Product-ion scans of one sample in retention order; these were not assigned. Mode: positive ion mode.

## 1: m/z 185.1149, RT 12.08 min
60.9373 (37) 60.9667 (2) 72.9353 (11) 74.0944 (23) 77.0369 (12) 84.9596 (100) 85.0017 (3) 85.0213 (2) 85.0790 (14) 95.0849 (69) 95.1253 (5) 96.9599 (34) 97.0201 (20) 98.9605 (6) 99.9668 (33) 100.9567 (53) 108.9676 (24) 114.0749 (35) 114.1364 (2) 114.9708 (20) 142.0277 (11) 145.0053 (30) 145.0399 (4) 145.0609 (3) 146.9729 (12)

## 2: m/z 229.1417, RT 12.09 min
67.0534 (79) 67.0750 (8) 67.0994 (5) 81.0667 (54) 82.0133 (25) 84.9604 (28) 85.0634 (100) 85.0845 (14) 85.1111 (6) 90.0155 (6) 90.0630 (28) 102.9971 (95) 103.0568 (6) 108.0438 (90) 108.1005 (6) 171.1371 (29) 229.1391 (91)

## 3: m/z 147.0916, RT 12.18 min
64.9268 (78) 79.0527 (23) 79.0804 (2) 83.0475 (24) 83.0761 (2) 83.0947 (2) 85.8844 (9) 105.9522 (14) 106.0024 (10) 106.0654 (60) 106.9290 (6) 121.0894 (50) 124.9558 (4) 130.8974 (8) 132.0686 (27) 134.0453 (9) 135.0999 (27) 135.1299 (3) 147.0899 (100)

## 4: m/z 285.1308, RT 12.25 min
80.9466 (69) 80.9897 (4) 81.0612 (3) 86.0579 (30) 93.9963 (59) 94.0372 (3) 108.0452 (51) 108.0736 (7) 111.0412 (63) 111.0726 (4) 126.9825 (56) 127.0381 (46) 139.0575 (69) 139.1102 (4) 167.1067 (40) 168.9714 (34) 169.0005 (5) 178.0642 (16) 178.9766 (46) 199.1087 (55) 211.0820 (45) 211.1140 (3) 211.1426 (3) 212.7745 (3) 213.1047 (13) 215.1233 (67) 227.8804 (14) 235.1301 (100) 235.1659 (17) 235.2142 (5) 252.0368 (4) 268.1480 (28) 285.1302 (22)

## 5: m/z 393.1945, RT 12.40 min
69.0327 (99) 69.0692 (44) 123.1178 (95) 145.0152 (66) 145.0460 (45) 155.0643 (52) 162.0179 (17) 166.0476 (24) 169.0406 (54) 189.0411 (48) 193.1390 (76) 202.1052 (100) 227.1373 (31) 242.8672 (33) 243.1171 (20) 243.1489 (63) 258.1678 (56) 259.0871 (28) 269.8236 (32) 277.0956 (48) 281.1354 (50) 287.9130 (40) 298.1635 (23) 300.1793 (33) 324.2228 (66) 343.2087 (36) 355.0544 (22) 362.1891 (65) 365.1371 (25) 370.1718 (22) 370.6758 (61) 375.1675 (44) 375.1972 (21) 378.1881 (23)

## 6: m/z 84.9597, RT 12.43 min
77.9420 (43) 79.8741 (19) 84.9590 (100)

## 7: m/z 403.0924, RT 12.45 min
89.0594 (75) 114.0329 (16) 123.0934 (48) 127.0763 (30) 141.0111 (28) 156.1029 (100) 179.0532 (37) 196.0647 (21) 199.1997 (15) 202.0755 (49) 202.1049 (72) 207.0845 (50) 212.0489 (53) 221.1594 (93) 233.0639 (27) 239.0444 (21) 251.8841 (19) 253.1261 (66) 254.1322 (95) 255.1354 (62) 264.9040 (21) 264.9639 (25) 277.0917 (23) 289.0313 (33) 314.1303 (29) 329.2029 (17) 361.0983 (19) 368.1076 (21) 370.1675 (50) 370.3056 (19) 370.6787 (51) 377.8555 (23) 403.0873 (53)

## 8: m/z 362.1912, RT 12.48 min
84.0800 (3) 121.0989 (4) 130.0320 (3) 131.0270 (4) 136.0624 (5) 140.1433 (3) 145.0494 (3) 177.0666 (3) 202.1054 (5) 228.9990 (4) 286.8813 (2) 313.0762 (1) 329.1456 (2) 362.1899 (100)

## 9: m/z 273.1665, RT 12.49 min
81.0692 (9) 84.9582 (9) 103.0323 (3) 183.9531 (9) 189.1785 (5) 189.2130 (3) 202.1042 (21) 202.1616 (2) 212.0717 (10) 212.1154 (1) 212.1354 (1) 215.1202 (2) 238.9469 (4) 247.9103 (5) 268.7911 (1) 273.1659 (100)

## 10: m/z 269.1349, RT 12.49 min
109.0624 (32) 109.0976 (3) 115.0378 (23) 125.0231 (83) 125.0738 (5) 127.0379 (100) 127.0777 (9) 129.1061 (7) 129.1449 (5) 137.0027 (97) 137.0376 (14) 137.0679 (4) 141.0472 (49) 152.8883 (41) 167.0718 (6) 171.0472 (62) 202.9295 (13) 219.2782 (9) 233.1166 (52) 233.1443 (9) 234.2159 (27) 264.2304 (11)

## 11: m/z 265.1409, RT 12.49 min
72.0521 (30) 80.9496 (37) 81.0688 (61) 94.9429 (96) 94.9686 (9) 107.0851 (100) 107.1296 (6) 115.0566 (6) 193.0643 (44) 193.0986 (5) 237.7716 (15) 261.7678 (6) 265.1369 (48)

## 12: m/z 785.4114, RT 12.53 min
80.9477 (6) 80.9678 (1) 168.1376 (7) 310.2027 (1) 431.8938 (7) 507.1004 (3) 597.8716 (1) 646.8423 (7) 649.7871 (3) 670.7371 (4) 676.7980 (6) 693.7032 (2) 695.7593 (3) 703.3920 (6) 704.0938 (8) 709.6605 (5) 710.6702 (3) 717.3703 (1) 722.8317 (4) 739.5653 (5) 742.9048 (4) 743.7819 (4) 785.4114 (100)

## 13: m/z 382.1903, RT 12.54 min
67.0528 (22) 67.0737 (3) 69.0309 (19) 81.0685 (18) 86.0581 (23) 86.9762 (8) 115.0393 (20) 123.1157 (22) 131.0284 (24) 134.8751 (3) 142.1221 (19) 145.0489 (17) 170.0892 (4) 190.0609 (7) 205.1183 (6) 217.1255 (7) 227.1409 (17) 260.1091 (9) 266.8616 (10) 308.2371 (3) 326.1600 (19) 337.2048 (10) 340.2904 (3) 343.0309 (9) 351.1735 (8) 361.8585 (3) 365.1932 (5) 365.8044 (16) 382.1874 (100)

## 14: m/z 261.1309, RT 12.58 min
67.0520 (9) 84.9583 (13) 84.9765 (3) 143.0173 (16) 147.0766 (29) 147.1456 (1) 172.8624 (17) 172.9254 (1) 178.0914 (5) 178.1017 (2) 254.1140 (27) 254.1436 (6) 255.0745 (8) 261.1301 (100)

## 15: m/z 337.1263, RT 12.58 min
84.0782 (14) 86.0941 (47) 90.9732 (6) 91.0525 (77) 91.0924 (7) 113.0692 (21) 123.1170 (17) 123.1384 (5) 139.0051 (4) 139.0733 (9) 140.1406 (27) 175.0225 (6) 176.0660 (11) 179.9388 (6) 191.9360 (3) 197.9573 (26) 208.0921 (21) 216.1252 (19) 220.0158 (5) 229.7780 (13) 232.1415 (20) 236.1872 (23) 259.0588 (13) 266.9292 (5) 267.3176 (3) 270.8817 (3) 279.1549 (10) 307.1506 (6) 321.1602 (11) 337.1293 (100)

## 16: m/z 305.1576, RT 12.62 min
90.9767 (6) 100.0752 (6) 103.0922 (1) 136.9303 (10) 136.9612 (1) 145.0464 (11) 157.9009 (2) 179.2082 (3) 205.0839 (10) 206.0021 (10) 206.0392 (1) 249.1059 (7) 259.7648 (2) 275.1243 (9) 275.1554 (2) 305.1553 (100)

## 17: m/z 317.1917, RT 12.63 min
62.9804 (26) 69.0684 (26) 102.0935 (19) 102.1395 (1) 110.9829 (3) 123.1170 (27) 123.9097 (1) 158.0879 (1) 166.0064 (9) 166.0727 (1) 176.0642 (1) 198.2280 (1) 205.2551 (2) 217.8856 (2) 229.0747 (8) 238.8814 (19) 238.9381 (1) 259.0226 (6) 272.9250 (1) 272.9366 (2) 285.1764 (14) 285.2473 (1) 288.0626 (12) 293.0169 (4) 293.0726 (1) 302.1921 (15) 317.1917 (100)

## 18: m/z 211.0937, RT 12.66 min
65.0406 (11) 80.9480 (100) 81.0117 (2) 82.9429 (11) 84.0871 (7) 91.0517 (64) 91.0922 (5) 96.9591 (48) 106.0640 (94) 125.0607 (11) 131.9294 (43) 131.9543 (9) 133.0992 (65) 133.1436 (3) 136.9308 (81) 143.0714 (63) 152.9792 (25) 153.0052 (4) 155.1436 (18) 166.1201 (39) 179.1162 (19) 195.0680 (34)

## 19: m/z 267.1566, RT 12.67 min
73.8849 (3) 81.0681 (16) 81.0884 (2) 106.9799 (6) 123.0404 (14) 143.0943 (11) 151.0778 (13) 153.0220 (14) 156.8864 (11) 159.0608 (16) 166.0234 (6) 177.0196 (10) 195.0948 (24) 205.1306 (7) 209.0467 (32) 209.1146 (10) 209.1915 (6) 209.2073 (2) 210.8665 (14) 211.0030 (16) 218.8624 (6) 221.0466 (10) 222.9130 (19) 227.0563 (12) 228.9253 (6) 231.1766 (4) 231.1924 (2) 232.1986 (2) 235.8846 (34) 235.9348 (4) 235.9689 (1) 249.1081 (15) 249.1436 (28) 267.1590 (100)

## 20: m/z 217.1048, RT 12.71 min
71.8840 (20) 114.9484 (41) 115.0750 (86) 115.1087 (11) 135.0129 (22) 135.0251 (5) 136.9277 (26) 162.1968 (9) 178.9604 (35) 178.9944 (4) 217.1029 (100)

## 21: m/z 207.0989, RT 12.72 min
96.9973 (100) 133.9512 (6) 139.0052 (71) 139.0489 (5) 190.9315 (42) 190.9574 (12)

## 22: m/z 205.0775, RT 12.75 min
69.0399 (9) 81.0348 (49) 83.9770 (75) 84.0010 (9) 84.9597 (77) 88.0014 (9) 105.0756 (7) 134.0628 (100) 134.0940 (11) 136.1115 (93) 136.1349 (11) 144.9172 (77) 160.9211 (52) 165.1109 (43) 165.9207 (22)

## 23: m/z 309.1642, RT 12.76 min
82.9841 (7) 102.0883 (35) 121.0647 (61) 122.0411 (6) 123.1148 (100) 157.8558 (7) 161.0884 (39) 161.1201 (7) 166.0550 (28) 196.0939 (26) 202.1019 (18) 204.9062 (11) 209.0465 (56) 233.1099 (77) 233.1724 (7) 245.8679 (77) 245.9112 (7) 245.9467 (5) 249.0224 (8) 279.1568 (24) 283.0119 (41) 293.1584 (32) 293.2394 (3)

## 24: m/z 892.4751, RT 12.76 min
84.0796 (51) 84.1191 (2) 110.0948 (13) 137.0131 (6) 161.9297 (15) 223.9552 (3) 242.9223 (19) 309.0135 (5) 336.1349 (12) 354.2511 (3) 472.4498 (3) 497.2319 (6) 499.7689 (3) 551.7899 (2) 556.3018 (3) 562.2916 (2) 737.3807 (7) 739.4460 (4) 743.6490 (8) 756.8391 (3) 776.7841 (11) 780.9589 (3) 823.1755 (9) 823.2133 (4) 826.6637 (22) 848.2010 (3) 848.5210 (3) 849.7375 (5) 849.8085 (4) 851.2222 (17) 887.1531 (3) 892.4744 (100)

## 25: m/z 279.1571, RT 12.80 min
71.0460 (24) 84.9587 (29) 84.9796 (4) 85.0631 (6) 90.9764 (69) 100.0449 (25) 114.9630 (19) 149.8668 (45) 151.0701 (100) 151.1176 (5) 163.1108 (63) 163.1669 (5) 192.8886 (24) 220.9531 (89) 220.9948 (6) 221.0175 (3) 230.8699 (7) 235.0921 (20) 243.0146 (17) 279.1556 (23)

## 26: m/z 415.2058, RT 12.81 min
67.0136 (52) 69.0319 (46) 81.0685 (52) 83.0482 (34) 84.0776 (22) 89.0585 (41) 99.0434 (88) 115.0362 (51) 123.1145 (63) 125.0569 (41) 133.0846 (36) 145.0150 (29) 146.0918 (73) 158.9071 (24) 171.0612 (93) 199.0917 (19) 201.1131 (34) 233.0618 (43) 253.1385 (53) 269.0936 (20) 302.1716 (61) 303.1349 (30) 333.1847 (43) 339.1375 (84) 350.1166 (23) 350.1849 (100) 350.8338 (31) 370.9567 (19) 371.7472 (22) 372.1630 (50) 380.2208 (21) 384.2052 (57) 385.1934 (21) 390.4242 (16) 392.1895 (72) 412.2660 (25)

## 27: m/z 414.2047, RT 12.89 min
80.9504 (13) 81.0660 (12) 82.9435 (66) 91.0616 (30) 91.0722 (18) 100.9906 (30) 109.0665 (70) 123.1130 (15) 161.0573 (66) 191.0197 (42) 202.1056 (40) 215.0583 (22) 233.0744 (25) 268.0876 (29) 283.0901 (21) 303.1116 (25) 312.8847 (25) 348.1542 (100) 349.9570 (30) 405.2098 (38)

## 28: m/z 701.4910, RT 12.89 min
164.9734 (13) 226.9519 (5) 280.7977 (1) 287.8607 (1) 430.8116 (1) 430.9076 (4) 469.1832 (5) 477.9710 (4) 492.2103 (2) 499.0675 (3) 500.0019 (2) 501.0082 (2) 504.7996 (4) 557.2316 (6) 599.1849 (1) 604.8688 (4) 610.6937 (2) 610.9933 (3) 639.8096 (2) 653.0634 (1) 657.7002 (2) 668.1234 (4) 668.6732 (4) 669.2001 (4) 682.8394 (4) 697.8655 (1) 701.4900 (100)

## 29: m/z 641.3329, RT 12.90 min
60.0432 (12) 60.0837 (1) 77.0256 (3) 86.0959 (14) 86.1219 (1) 249.2055 (5) 250.8723 (1) 266.0018 (1) 312.0998 (10) 368.8700 (13) 386.9991 (5) 410.8381 (2) 468.4132 (2) 494.6720 (3) 504.8127 (10) 569.0107 (4) 583.9434 (6) 585.2388 (5) 612.5891 (4) 626.5380 (2) 641.3306 (100)

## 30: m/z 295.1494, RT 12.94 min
81.0683 (33) 90.9778 (71) 108.9668 (15) 111.0808 (64) 111.1092 (6) 137.0558 (51) 165.0513 (58) 165.0881 (6) 171.0775 (21) 179.0388 (100) 179.0779 (11) 179.1102 (3) 182.0852 (62) 237.1019 (8) 237.8797 (26) 250.1170 (23) 250.1383 (8) 265.1411 (66) 265.1757 (9)

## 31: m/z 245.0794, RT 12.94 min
80.0357 (10) 109.0635 (81) 111.9126 (82) 158.9127 (90) 171.8633 (100) 171.9207 (6) 172.8603 (61) 177.1605 (13) 190.8867 (26) 200.0896 (50) 203.2110 (28) 203.2218 (8) 203.8859 (13) 205.7694 (12) 209.8258 (54) 209.8645 (6) 220.8009 (24)

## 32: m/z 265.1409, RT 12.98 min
97.0645 (73) 97.0919 (10) 97.1059 (4) 100.9280 (55) 100.9574 (5) 100.9761 (3) 105.9898 (4) 113.1203 (16) 124.0202 (14) 124.0393 (5) 141.0987 (100) 141.1570 (5) 147.1189 (77) 151.0658 (27) 167.1252 (37) 167.1642 (3) 173.0948 (12) 189.1259 (42) 189.1778 (4) 191.1428 (67) 191.2089 (2) 197.8702 (14) 205.1655 (8) 207.1364 (47) 207.1985 (2) 247.0905 (19) 249.1432 (18) 249.9953 (16) 265.1434 (73)

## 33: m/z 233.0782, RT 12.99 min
62.9803 (26) 63.0031 (2) 72.9373 (100) 72.9705 (6) 72.9836 (5) 72.9957 (2) 84.9589 (73) 91.0550 (91) 91.0894 (7) 98.9107 (4) 99.0430 (62) 99.0889 (2) 100.9917 (34) 101.0084 (7) 101.0299 (3) 101.0465 (3) 121.9106 (19) 159.9023 (23) 163.9393 (16) 189.0377 (44) 189.0693 (4) 213.2415 (7)

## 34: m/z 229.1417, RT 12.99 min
100.0772 (46) 100.0975 (12) 184.2079 (100) 201.0379 (92)

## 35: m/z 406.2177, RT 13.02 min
73.0271 (5) 73.0643 (3) 80.0541 (4) 89.0584 (4) 90.9749 (2) 123.1166 (7) 133.0852 (5) 137.0567 (2) 141.0505 (4) 175.0552 (2) 177.1093 (1) 183.0620 (4) 184.9410 (3) 217.0604 (2) 230.8891 (1) 239.0506 (2) 253.1512 (2) 291.1050 (2) 293.9833 (2) 302.1423 (3) 333.1690 (1) 335.1465 (2) 345.2406 (1) 357.2211 (2) 376.2150 (2) 406.2180 (100)

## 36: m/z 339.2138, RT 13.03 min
80.9461 (2) 83.0110 (11) 90.9774 (8) 93.0346 (4) 121.0608 (2) 123.1154 (7) 131.0835 (7) 132.9953 (5) 133.0752 (2) 137.0217 (2) 163.0714 (4) 167.9260 (7) 184.1346 (4) 196.0351 (5) 196.8889 (2) 202.0984 (5) 202.8808 (1) 205.1207 (11) 216.1193 (10) 220.0070 (4) 225.0739 (10) 225.1104 (7) 231.7800 (1) 242.8694 (3) 295.9644 (2) 309.1712 (8) 320.8375 (3) 323.2106 (5) 326.9373 (1) 339.2140 (100)

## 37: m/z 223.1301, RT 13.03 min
70.0642 (15) 70.0785 (2) 72.9351 (30) 96.9369 (50) 96.9797 (3) 97.9439 (59) 97.9858 (2) 98.9366 (57) 101.0945 (56) 101.9502 (76) 101.9909 (7) 112.0755 (56) 112.1087 (4) 112.9875 (48) 113.0500 (3) 115.8525 (3) 116.0716 (59) 124.1520 (2) 138.9626 (48) 140.1134 (11) 140.1292 (12) 141.9335 (40) 147.0783 (58) 147.1310 (4) 149.0240 (100) 149.0818 (5) 152.0957 (3) 159.0776 (3) 175.9686 (42) 176.0084 (3) 179.0946 (47) 179.1568 (3) 191.0997 (44) 204.8548 (47) 204.8949 (3) 216.7819 (11)

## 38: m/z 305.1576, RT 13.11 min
92.9021 (5) 95.0868 (19) 95.1154 (2) 109.0235 (9) 145.0158 (19) 145.0692 (2) 181.8400 (9) 191.8926 (3) 219.1339 (30) 221.9556 (5) 250.2115 (7) 251.2576 (1) 260.0877 (10) 260.1182 (2) 272.8775 (3) 295.7178 (7) 305.1570 (100)

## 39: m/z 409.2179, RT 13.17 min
69.0687 (13) 82.9431 (40) 90.9766 (16) 123.1137 (70) 123.1456 (8) 146.0472 (8) 147.0800 (18) 167.0620 (11) 170.1130 (15) 199.0560 (16) 222.0870 (26) 239.1244 (44) 251.1305 (20) 251.9464 (9) 253.0465 (12) 258.9067 (33) 265.9019 (22) 280.1218 (20) 297.1790 (24) 305.1140 (19) 318.8213 (18) 322.7706 (8) 337.1625 (35) 362.8202 (15) 374.9874 (29) 391.2050 (36) 393.7116 (12) 409.2199 (100)

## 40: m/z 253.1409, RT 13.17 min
72.0448 (100) 72.0818 (4) 76.0601 (6) 84.9583 (66) 85.0117 (2) 96.0528 (16) 108.1475 (10) 111.9805 (34) 112.0744 (22) 136.0951 (4) 149.0926 (25) 158.1011 (12) 160.1084 (25) 160.1442 (2) 167.0805 (36) 193.1207 (5) 194.9724 (30) 195.0086 (4) 195.0297 (2) 206.0015 (17) 249.8028 (5)

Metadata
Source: Homo sapiens
Mass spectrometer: 6540 Q-TOF LC/MS
Preparation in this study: Intracellular metabolites extracted with cold acetonitrile/water and methanol:ACN:water; HSS T3 C18 reversed-phase UPLC, Agilent 6540 Q-TOF, positive mode, data-dependent MS/MS.
Sample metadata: time: 16 h; material: MAIT cells (CD161+ TCR Va7.2+), intracellular extract; treatment: unstimulated control
Project: Metabolomics Workbench ST001653 - GNPS Mucosal-Associated-Invariant-T (MAIT) cells stimulated with IL-12/IL-12, anti-CD3/CD28 or both for 16 hours
Repository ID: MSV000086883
